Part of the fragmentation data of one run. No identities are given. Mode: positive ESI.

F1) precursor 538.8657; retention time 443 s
m/z, Abundance
133.0853, 1000
177.1108, 799
241.2145, 625
221.1343, 517
355.2276, 377
261.1065, 368
525.2888, 272
333.1894, 216
536.3193, 206
127.1466, 195
188.0998, 192
125.1311, 190
337.2029, 175
283.1731, 167
536.8260, 166
89.0598, 162
353.2124, 153
375.1995, 148
337.1003, 146
339.2332, 141
166.0876, 140
239.1468, 137
178.1150, 125
183.2101, 119
357.2466, 116
357.2254, 115
428.2666, 115
537.3329, 113

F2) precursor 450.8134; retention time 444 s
m/z, Abundance
133.0864, 1000
177.1106, 607
433.1903, 476
241.2137, 466
89.0604, 456
221.1366, 442
333.1917, 389
289.1648, 280
144.0812, 252
377.2080, 246
166.0909, 228
437.2289, 206
371.2130, 179
151.0942, 164
239.1465, 163
134.0885, 160
109.0950, 154
334.1933, 153
434.2021, 151
279.1932, 149
328.2295, 146
397.1607, 146
173.0798, 140

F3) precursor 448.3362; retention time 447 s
m/z, Abundance
133.0852, 1000
177.1109, 520
89.0592, 243
221.1396, 191
437.2310, 163
445.3404, 162
433.1911, 161
289.1605, 152
149.0571, 128
283.1755, 126
377.2164, 106
353.2129, 94
155.0956, 86
333.1856, 82
102.0673, 77
144.0747, 74
393.3524, 74
131.0694, 74
287.1450, 65
188.1007, 63
327.2071, 62
399.2665, 55
265.1646, 51
105.0496, 48
419.7975, 48
117.0859, 45
240.1044, 45
157.1045, 45

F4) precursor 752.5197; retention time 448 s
m/z, Abundance
751.5161, 1000
752.5194, 365

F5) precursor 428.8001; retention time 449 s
m/z, Abundance
133.0874, 1000
89.0604, 577
177.1097, 463
283.1756, 393
277.0931, 355
333.1848, 348
406.7611, 331
377.2114, 327
221.1369, 325
265.1587, 293
289.1557, 258
239.1469, 222
296.1925, 220
175.0962, 216
378.2115, 213
375.1889, 178
222.1450, 171
153.0797, 164
251.0767, 164
375.1569, 160

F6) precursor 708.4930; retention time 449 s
m/z, Abundance
708.4930, 1000
365.1349, 267
366.1385, 75
705.4667, 15
184.0735, 15

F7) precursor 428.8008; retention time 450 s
m/z, Abundance
133.0848, 1000
89.0595, 484
177.1098, 479
333.1842, 350
419.2225, 342
393.2089, 339
411.3029, 309
283.1802, 303
289.1626, 262
371.2065, 262
377.2156, 250
415.2519, 242
406.2560, 239
221.1377, 236
97.0668, 224
163.0710, 210
166.0910, 202
131.0657, 198
394.3570, 193
247.0954, 186
330.2742, 180
394.2130, 176
271.2020, 172
392.1910, 171

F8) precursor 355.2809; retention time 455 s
m/z, Abundance
355.2784, 1000
161.0645, 87
143.0575, 76
250.1066, 74
121.0330, 72
122.0599, 71
297.1396, 64
145.0764, 58
191.0748, 57
275.2064, 56
134.9969, 53
337.2206, 52
257.1205, 50
261.1213, 50
305.1534, 49
353.2599, 49
162.0195, 49
123.0065, 46
209.0645, 46
325.1937, 45
243.0988, 44
311.1906, 44
339.2162, 43
161.0227, 42
219.0757, 42
217.0838, 39
119.0490, 38
173.0951, 36

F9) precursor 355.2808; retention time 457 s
m/z, Abundance
355.2796, 1000
191.0749, 108
105.0328, 79
119.0871, 77
175.0644, 66
147.0499, 63
157.0365, 56
353.2580, 56
149.0592, 49
217.0819, 46
95.0853, 44
349.1680, 43
172.9534, 42
121.0346, 41
321.2054, 41
350.1743, 39
173.0603, 38
307.1972, 38
301.1951, 37
144.0203, 37
331.1603, 35
269.1263, 35
250.1527, 34
251.0774, 34
147.1149, 33
213.1129, 33
165.0893, 32
111.0605, 32

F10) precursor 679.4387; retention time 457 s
m/z, Abundance
679.4369, 1000
365.1337, 508
337.1031, 322
366.1360, 126
677.4642, 107
338.1039, 77
516.3877, 32
498.3781, 23
619.4501, 22
385.1758, 18
184.0755, 16

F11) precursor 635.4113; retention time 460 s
m/z, Abundance
635.4113, 1000
633.4158, 179
337.1016, 75
632.4190, 27
338.1074, 21
277.0980, 21
575.4195, 13
362.2209, 12
291.2349, 12
159.0972, 12
446.3113, 11
193.1479, 11
144.0517, 10
201.1276, 10
355.2915, 10
223.0882, 9
552.3215, 9
630.1580, 9
289.1578, 9
337.1646, 9
627.7548, 9
422.1870, 9
574.3995, 9
576.3528, 9
125.0990, 9
189.1701, 9
451.1951, 9
594.0378, 9

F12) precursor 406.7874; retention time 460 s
m/z, Abundance
177.1112, 1000
133.0855, 720
287.1196, 702
366.2992, 661
265.1804, 584
252.0948, 575
103.0480, 534
203.1789, 521
285.1030, 512
251.0800, 489
353.1671, 489
189.0749, 480
349.3532, 475
173.1328, 471
101.0994, 462
185.0948, 462
289.1426, 462
138.0529, 457
306.1754, 453
163.0985, 430
385.7494, 430
384.7443, 426
205.1043, 421
102.0614, 412
224.0789, 407
275.0222, 407
189.0414, 403
190.0602, 403

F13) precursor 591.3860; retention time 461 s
m/z, Abundance
591.3851, 1000
589.3893, 250
547.3472, 24
355.2824, 21
588.4194, 18
339.6989, 17
96.1038, 16
277.0946, 16
201.1226, 15
532.3843, 15
263.1252, 15
315.1773, 13
159.0030, 13
576.2740, 12
413.3678, 12
163.0282, 12
415.1735, 12
354.2521, 12
492.8777, 11
384.2429, 11
219.0921, 10
485.3625, 10
151.0164, 10
175.1150, 10
323.6550, 10
412.3685, 10
171.1145, 10
183.1171, 10

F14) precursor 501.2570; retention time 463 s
m/z, Abundance
501.2563, 1000
215.0431, 211
445.1968, 162
371.1201, 123
399.1865, 120
499.3654, 95
401.2041, 92
427.1811, 92
327.1336, 61
345.1435, 56
343.1339, 55
446.1998, 55
158.9808, 54
372.1226, 44
389.1395, 42
271.0660, 41
133.1018, 39
428.1830, 26
333.0703, 26
399.3109, 26
402.2118, 25
444.3376, 23
296.6841, 23
306.2309, 21
109.1022, 21
400.1891, 20
113.0989, 19
319.1359, 19

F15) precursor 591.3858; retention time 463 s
m/z, Abundance
591.3861, 1000
589.3956, 532
547.3524, 77
409.3417, 74
410.3484, 48
108.0890, 25
362.2333, 22
531.3840, 21
195.1346, 19
231.1850, 18
431.3618, 18
337.1020, 18
121.1005, 17
145.0497, 17

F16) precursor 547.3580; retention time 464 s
m/z, Abundance
547.3602, 1000
545.3655, 683
337.1026, 141
503.3288, 60
340.2152, 50
233.0719, 47
261.1121, 44
311.2540, 44
364.1697, 43
343.2169, 39
85.1043, 35
487.3561, 35
229.1511, 34
296.1929, 34
425.3231, 34
125.0947, 33
151.1542, 33
338.1127, 32
107.0568, 32
311.2758, 32
391.1397, 31
457.3076, 31
245.0660, 30
446.0305, 30
470.3795, 29
380.2289, 29
335.1843, 29
319.2122, 28

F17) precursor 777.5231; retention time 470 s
m/z, Abundance
445.2306, 1000
355.2800, 904
446.2325, 211
356.2838, 191
389.1667, 38
447.2353, 31

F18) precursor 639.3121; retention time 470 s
m/z, Abundance
325.1970, 1000
337.1035, 878
338.1043, 232
326.2023, 159
636.4131, 111
637.4169, 54
591.3706, 36
133.0845, 31

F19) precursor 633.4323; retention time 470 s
m/z, Abundance
633.4316, 1000
631.4111, 159
325.1969, 53
149.0591, 52
337.1104, 42
145.0853, 32
365.1261, 32
327.2007, 29
326.1999, 28
575.4035, 25
395.3602, 24
131.0726, 21
304.1663, 21
385.2312, 20
617.4160, 20
373.2273, 20
630.9225, 19
209.1247, 19
415.7490, 19
233.0681, 18
321.1170, 18
531.4133, 18
245.1824, 18
344.6907, 18
445.2362, 18
309.1837, 17
353.1902, 17
427.1199, 17

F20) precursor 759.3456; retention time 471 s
m/z, Abundance
445.2303, 1000
184.0719, 298
446.2341, 215
133.0861, 60
389.1672, 60

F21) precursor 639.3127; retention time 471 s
m/z, Abundance
325.1964, 1000
337.1031, 691
326.1992, 166
338.1054, 103
636.4158, 49

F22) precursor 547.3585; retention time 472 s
m/z, Abundance
547.3593, 1000
545.3943, 980
337.1017, 131
487.3624, 80
433.2765, 76
207.0666, 71
164.9152, 68
159.1137, 65
151.1134, 64
503.3212, 56
355.2240, 52
544.3926, 50
389.2200, 49
325.1982, 48
488.3673, 47
501.4067, 46
105.0331, 43
345.1326, 42
329.2017, 39
149.1321, 39
183.0966, 39
338.0749, 39
347.1541, 38
189.0476, 36
153.0058, 36
296.1911, 35
399.2979, 35
505.3555, 35

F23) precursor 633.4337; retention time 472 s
m/z, Abundance
633.4354, 1000
631.4156, 247
337.1055, 226
149.0592, 56
325.1989, 54
133.0846, 53
373.2310, 51
326.1775, 38
355.2108, 37
571.3564, 33
337.1669, 32
398.3968, 32
189.1751, 30
328.2100, 30
303.2202, 29
334.6989, 29
339.2296, 28
87.0433, 28
397.3708, 27
232.0958, 26
151.0935, 26
159.2003, 26
375.2874, 25
432.2792, 25
498.9482, 25
152.0667, 25
283.2594, 25
185.0495, 25

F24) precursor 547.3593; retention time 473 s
m/z, Abundance
545.3942, 1000
547.3649, 543
487.3557, 124
503.3245, 76
277.0977, 75
337.0986, 62
261.1038, 58
529.3688, 54
327.1463, 41
345.2342, 40
374.2333, 39
311.2554, 38
301.1907, 36
252.1672, 36
193.1211, 36
415.2638, 36
329.2097, 35
226.1183, 34
504.3262, 34
145.1000, 33
121.1025, 33
295.2421, 33
364.7380, 31
377.1174, 31
363.1599, 30

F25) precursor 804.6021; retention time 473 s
m/z, Abundance
133.0851, 1000
804.6010, 622
177.1086, 421
503.2367, 413
285.2809, 331
184.0731, 294
503.3300, 294
117.0924, 249
445.2245, 249
446.2358, 212
355.2766, 205
155.1799, 192
377.2087, 179
461.2255, 175
327.1943, 153
789.5661, 149
265.1628, 149
802.4939, 143
197.2232, 141
507.3039, 140
178.1234, 135
788.5754, 129
504.3331, 127
330.3105, 122
221.1359, 121
283.1541, 114
147.1645, 112
89.0614, 109

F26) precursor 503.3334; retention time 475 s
m/z, Abundance
501.3726, 1000
501.3412, 705
503.3347, 466
443.3316, 184
485.3285, 103
444.3388, 51
233.0703, 48
185.1328, 47
179.0649, 43
459.3014, 40
413.2969, 38
348.2706, 36
261.1719, 35
345.2515, 35
123.1199, 34
253.1073, 34
123.0835, 33
156.0662, 32
147.0391, 31
251.1089, 31
125.0560, 31
165.0567, 30

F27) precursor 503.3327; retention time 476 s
m/z, Abundance
501.3728, 1000
503.3326, 425
443.3382, 57
485.3168, 56
501.2842, 51
309.1689, 50
301.1966, 38
319.1393, 38
459.2899, 35
235.0908, 32

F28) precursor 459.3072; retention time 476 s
m/z, Abundance
457.3154, 1000
457.3446, 990
411.3217, 100
203.1047, 75
231.0794, 73
177.1620, 68
442.3325, 68
389.2639, 66
441.3140, 65
179.0102, 60
152.0670, 58
399.3023, 58
241.1910, 57
186.0947, 54
119.0851, 52
179.0679, 51
161.0550, 50
105.0353, 49
262.1086, 47
125.0942, 47
218.1086, 46
415.2705, 46
285.2355, 45
217.1020, 44
435.2796, 44
101.0557, 43
161.1292, 43
347.2183, 43

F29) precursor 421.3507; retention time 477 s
m/z, Abundance
152.9942, 1000
180.9889, 979
162.9774, 417
134.9828, 280
198.9977, 99
181.9905, 88
153.9940, 60
89.0562, 52
106.9889, 50
133.0861, 37
259.2024, 32
163.9835, 32

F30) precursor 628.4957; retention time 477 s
m/z, Abundance
325.1973, 1000
337.1028, 474
133.0848, 230
409.1231, 179
261.1089, 179
326.2007, 166
427.3543, 125
395.3646, 112
413.3755, 109
338.1042, 102
177.1145, 99
311.2517, 75
415.2587, 72
381.3503, 69
628.5001, 68
329.3103, 59
149.0544, 59
327.1976, 55
409.3409, 54
611.4722, 51
414.3831, 51
241.1949, 50
399.3596, 49
312.2496, 49
428.3543, 48
99.1148, 45
319.2261, 43
89.0602, 41

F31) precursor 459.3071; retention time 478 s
m/z, Abundance
457.3464, 1000
457.3122, 490
135.1155, 70
399.3059, 61
179.0687, 47
87.0438, 40
105.0368, 35
213.1635, 33
154.0867, 32

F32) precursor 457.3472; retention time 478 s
m/z, Abundance
457.3489, 1000
233.1495, 57
207.1722, 57
229.1557, 53
455.3354, 52
247.1673, 52
189.1612, 48
173.0976, 43
175.1123, 38
105.0338, 35
215.1397, 35
423.1944, 33
335.1898, 32
230.1587, 31
438.3480, 30
147.1133, 29
442.3333, 29
401.3042, 29
163.1446, 28
419.2181, 28
397.2877, 26
123.1164, 26
103.0491, 25
248.2155, 24
126.0898, 24
399.3052, 22
205.1165, 22
441.3211, 21

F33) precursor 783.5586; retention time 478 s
m/z, Abundance
355.2798, 1000
451.2645, 345
184.0717, 176
356.2818, 166
781.5002, 60
452.2684, 54
445.2284, 33

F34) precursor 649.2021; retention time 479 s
m/z, Abundance
649.2027, 1000
337.1032, 756
149.0582, 184
647.4142, 121
338.1070, 104
365.1336, 96
527.1595, 70
647.4669, 52
355.2780, 52
150.0595, 47
163.0738, 31
339.1223, 28
105.0327, 23

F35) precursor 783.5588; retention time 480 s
m/z, Abundance
355.2804, 1000
451.2629, 263
356.2835, 230
184.0730, 155
452.2697, 68
497.2789, 36

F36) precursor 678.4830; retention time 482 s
m/z, Abundance
365.1331, 1000
337.1020, 581
678.4804, 578
366.1359, 221
338.1057, 134
676.4538, 33
367.1418, 32

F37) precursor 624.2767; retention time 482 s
m/z, Abundance
337.1036, 1000
163.0748, 554
338.1081, 307
311.2552, 276
105.0346, 155
325.1977, 135
429.3718, 73
430.3721, 59
133.0840, 55
164.0791, 52
411.3623, 46
355.2728, 42
621.4362, 33
393.3514, 33
339.1092, 32
427.3530, 31

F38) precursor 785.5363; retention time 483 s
m/z, Abundance
497.2716, 1000
184.0714, 390
498.2749, 242
355.2814, 89
445.2314, 74
451.2625, 60
441.2073, 48
311.2561, 43
499.2817, 42
215.0226, 31

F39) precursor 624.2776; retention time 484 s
m/z, Abundance
163.0746, 1000
337.1021, 541
105.0348, 171
311.2518, 103
325.1939, 83
164.0775, 73
149.0606, 59
338.1129, 50
621.4617, 45
411.3664, 41
393.3457, 35
622.0284, 34
365.1291, 32
395.3688, 31

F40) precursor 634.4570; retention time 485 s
m/z, Abundance
634.4547, 1000
632.4183, 211
631.4171, 192
631.2417, 183
337.1031, 116
632.2465, 60
262.1159, 55
325.1986, 47
311.2439, 46
263.1137, 38
355.2779, 35
207.0714, 33
222.8794, 32
248.2053, 31
313.2556, 30
201.1462, 29
347.2540, 28
399.1329, 28
357.3084, 27
285.1442, 26
410.1367, 26
155.0672, 26
203.0352, 26
275.2353, 26
316.1220, 25
209.1849, 25
139.1136, 25
273.2543, 25

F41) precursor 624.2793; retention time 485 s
m/z, Abundance
163.0746, 1000
337.1036, 300
105.0331, 296
164.0808, 143
325.1955, 70
106.0356, 53
395.3708, 50
338.1009, 47
105.0693, 43
311.2550, 38

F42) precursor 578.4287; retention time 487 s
m/z, Abundance
397.3457, 1000
575.4094, 630
337.1059, 385
576.4133, 349
398.3479, 324
338.1105, 200
365.1369, 137
366.1441, 131
233.1770, 121
325.2073, 112
123.0482, 111
117.0905, 105
385.2161, 99
389.2474, 98
399.3530, 98
306.8713, 77
330.1269, 73
261.1085, 73
576.3239, 72
311.1547, 68
165.0891, 62
415.3596, 61
338.0828, 60
165.1619, 59
491.7144, 57
408.2333, 55
150.1032, 54
476.3198, 54

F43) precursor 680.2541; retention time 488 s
m/z, Abundance
365.1335, 1000
337.1043, 490
677.4770, 206
366.1360, 192
678.4843, 156
338.1066, 103
678.2305, 43
355.2812, 40

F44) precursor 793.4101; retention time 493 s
m/z, Abundance
451.2646, 1000
365.1351, 657
452.2707, 289
479.2608, 91
184.0710, 80
369.2959, 78
366.1380, 74
337.0979, 68
453.2696, 67
775.5317, 52
791.5278, 46
776.5304, 40
149.0591, 40
164.9198, 35
169.0208, 35
242.9421, 35
347.3140, 30

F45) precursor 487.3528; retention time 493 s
m/z, Abundance
487.3537, 1000
469.3345, 115
485.3403, 95
423.3351, 88
485.3192, 84
484.3467, 58
327.2268, 57
306.2289, 56
301.1356, 54
395.4495, 54
147.0616, 53
153.1237, 53
211.0934, 53
135.1256, 52
154.0454, 51
245.2223, 50
205.2282, 49
374.2617, 46
405.3156, 46
143.1067, 46
105.0370, 44
285.2257, 44
361.1426, 43
133.0862, 42
155.0723, 42
167.0715, 42
159.0462, 41
164.9209, 41

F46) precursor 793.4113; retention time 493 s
m/z, Abundance
451.2653, 1000
365.1356, 875
452.2647, 269
369.2964, 178
366.1378, 136
184.0732, 117
149.0573, 82
337.1022, 79
791.5401, 72
451.3277, 68
605.5505, 62
133.0856, 54
791.4362, 54
477.2493, 52
775.5326, 47
147.0745, 47
776.5390, 44
635.3622, 43
395.2126, 41
293.2138, 39
411.3614, 39
451.2108, 37
453.2730, 37
356.1853, 35
260.0793, 34
404.2485, 33
278.1866, 32
363.1689, 32

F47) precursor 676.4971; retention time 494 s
m/z, Abundance
365.1338, 1000
337.1024, 552
366.1407, 148
674.4133, 102
184.0714, 93
338.1056, 91
674.9084, 80
289.2476, 56
133.0861, 43
555.1929, 40
177.1094, 39
533.3618, 38
109.1001, 35
265.0278, 33
622.4082, 31
178.1123, 31
121.0632, 31
149.0586, 30

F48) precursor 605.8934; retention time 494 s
m/z, Abundance
365.1323, 1000
603.4131, 317
597.3733, 267
175.1385, 238
261.1080, 188
293.2072, 178
337.1020, 159
117.0881, 157
323.0766, 143
543.2186, 141
366.1411, 132
397.3566, 125
177.1194, 123
81.0680, 118
563.2740, 117
597.9012, 115
415.2459, 111
89.0593, 109
375.1966, 104
586.8828, 104
293.1711, 103
445.3011, 102
327.1313, 101
441.3134, 98
133.0853, 96
603.3616, 91
527.7930, 90
347.3372, 88

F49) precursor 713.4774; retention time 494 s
m/z, Abundance
133.0866, 1000
699.5137, 866
707.4363, 835
177.1144, 729
711.4059, 704
711.4496, 625
141.1621, 576
696.9633, 521
369.2988, 476
261.1062, 460
285.2740, 460
696.4674, 457
337.1007, 448
204.0664, 430
452.2641, 415
710.4441, 415
597.6273, 412
685.8950, 399
247.2198, 393
609.2996, 393
622.2797, 390
496.2843, 372
187.1343, 366
310.1907, 357
327.1365, 354
90.0645, 348
300.2843, 338
417.7469, 335

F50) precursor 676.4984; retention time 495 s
m/z, Abundance
365.1339, 1000
337.1026, 652
366.1405, 129
184.0722, 87
674.4010, 84
674.9105, 73
338.1074, 60
133.0879, 47
289.2517, 43
555.1925, 38
333.2737, 37

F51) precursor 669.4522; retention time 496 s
m/z, Abundance
365.1360, 1000
325.1969, 560
663.4178, 249
366.1376, 178
133.0856, 178
177.1121, 138
117.0890, 126
663.9177, 125
655.5010, 109
337.0992, 96
411.3571, 84
459.2825, 83
229.2139, 81
649.4059, 81
325.2625, 75
582.3333, 73
614.3826, 73
393.3476, 70
591.3575, 70
326.1974, 67
664.9338, 67
400.9882, 66
427.3508, 61
319.1750, 60
293.1783, 59
512.8040, 59
661.9213, 59
467.3214, 58

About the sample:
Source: Homo sapiens
Instrument: maXis
Study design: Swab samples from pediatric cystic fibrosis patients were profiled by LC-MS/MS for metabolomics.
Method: maXis LC-MS/MS
Clinical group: pediatric cystic fibrosis
Title: Pediatric CF samples
Accession: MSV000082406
